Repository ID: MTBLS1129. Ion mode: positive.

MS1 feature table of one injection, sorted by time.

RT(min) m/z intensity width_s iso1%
0.38 114.067 1.6e4 2 -
0.38 264.121 1.3e4 2 -
0.38 332.098 1.3e4 2 -
0.38 274.093 8.8e3 3 -
0.38 568.190 7.2e3 2 -
0.38 138.055 6.7e3 2 -
0.38 170.034 6.6e3 1 -
0.38 136.047 5.7e3 1 -
0.38 487.035 4.2e3 2 -
0.38 663.096 3.9e3 2 -
0.38 584.162 3.9e3 3 26
0.38 647.119 3.5e3 2 -
0.38 154.059 3.2e3 2 -
0.38 471.063 3.1e3 1 -
0.38 115.050 2.4e3 2 -
0.38 465.052 2.0e4 2 14
0.38 244.082 1.6e4 3 -
0.38 298.055 6.9e3 2 -
0.38 641.105 5.0e3 2 -
0.38 100.076 4.0e3 2 -
0.38 260.057 4.0e3 3 -
0.38 584.168 3.7e3 3 27
0.38 257.236 3.4e3 3 -
0.38 326.959 2.3e3 2 -
0.39 369.252 6.9e3 2 22
0.39 277.089 6.8e3 2 -
0.39 346.041 6.0e3 3 -
0.39 177.007 5.0e3 5 -
0.39 362.013 4.7e3 2 -
0.39 867.242 4.1e3 1 -
0.39 245.237 3.0e3 2 -
0.39 317.195 2.8e3 2 -
0.39 370.059 2.8e3 3 -
0.39 406.139 2.3e3 3 -
0.40 188.128 1.9e4 1 12
0.40 186.109 1.4e4 1 -
0.40 136.062 1.2e4 1 -
0.40 263.018 1.1e4 3 -
0.40 327.071 1.0e4 2 12
0.40 851.273 8.0e3 1 31
0.40 112.050 6.9e3 2 -
0.40 176.039 5.2e3 1 -
0.40 268.053 4.3e3 2 -
0.40 314.086 3.9e3 2 -
0.40 353.095 3.2e3 3 35
0.40 152.058 3.0e3 2 -
0.40 330.060 2.9e3 2 -
0.40 560.083 2.8e3 2 -
0.40 272.173 2.8e3 1 -
0.40 293.949 2.6e3 3 -
0.40 334.118 2.4e3 2 -
0.40 228.100 2.4e3 1 -
0.40 217.071 1.3e4 2 -
0.40 192.160 1.0e4 2 -
0.40 166.086 3.4e3 2 -
0.40 374.110 3.4e3 2 -
0.40 282.122 3.2e3 2 -
0.40 331.013 2.9e3 2 -
0.40 390.083 2.7e3 2 -
0.41 204.380 1.9e4 1 -
0.41 134.118 1.8e4 2 7
0.41 217.068 1.1e4 3 -
0.41 206.129 8.2e3 2 -
0.41 146.028 5.8e3 2 -
0.41 192.033 5.2e3 2 -
0.41 207.986 3.3e3 8 -
0.41 136.932 1.7e4 9 -
0.41 145.051 1.1e4 2 -
0.41 193.931 6.7e3 8 -
0.41 223.965 3.7e3 9 -
0.41 275.936 3.5e3 3 -
0.41 316.997 2.9e3 6 -
0.41 254.011 2.8e3 3 -
0.41 131.930 2.5e3 8 -
0.42 161.981 5.7e3 6 -
0.42 197.175 5.2e3 5 -
0.42 270.955 4.1e3 3 -
0.42 202.039 4.2e3 3 -
0.42 172.957 3.0e3 2 -
0.42 185.117 2.6e3 3 -
0.43 204.997 8.5e3 7 -
0.43 179.991 3.5e3 9 -
0.43 112.007 3.0e3 7 -
0.43 163.972 2.8e3 5 -
0.43 236.073 1.3e4 8 -
0.43 218.983 8.7e3 6 -
0.44 188.177 3.3e3 6 -
0.44 233.915 2.7e3 9 -
0.45 214.921 5.0e3 2 -
0.45 195.970 2.0e4 9 -
0.45 113.034 3.1e3 2 -
0.46 223.005 4.1e3 2 -
0.46 218.151 3.9e3 3 -
0.46 236.995 3.4e3 8 -
0.46 170.034 3.0e3 6 -
0.47 169.038 5.6e3 5 -
0.47 270.952 4.8e3 6 -
0.47 172.977 3.3e3 4 -
0.48 560.084 2.5e3 6 22
0.48 232.013 6.3e3 4 -
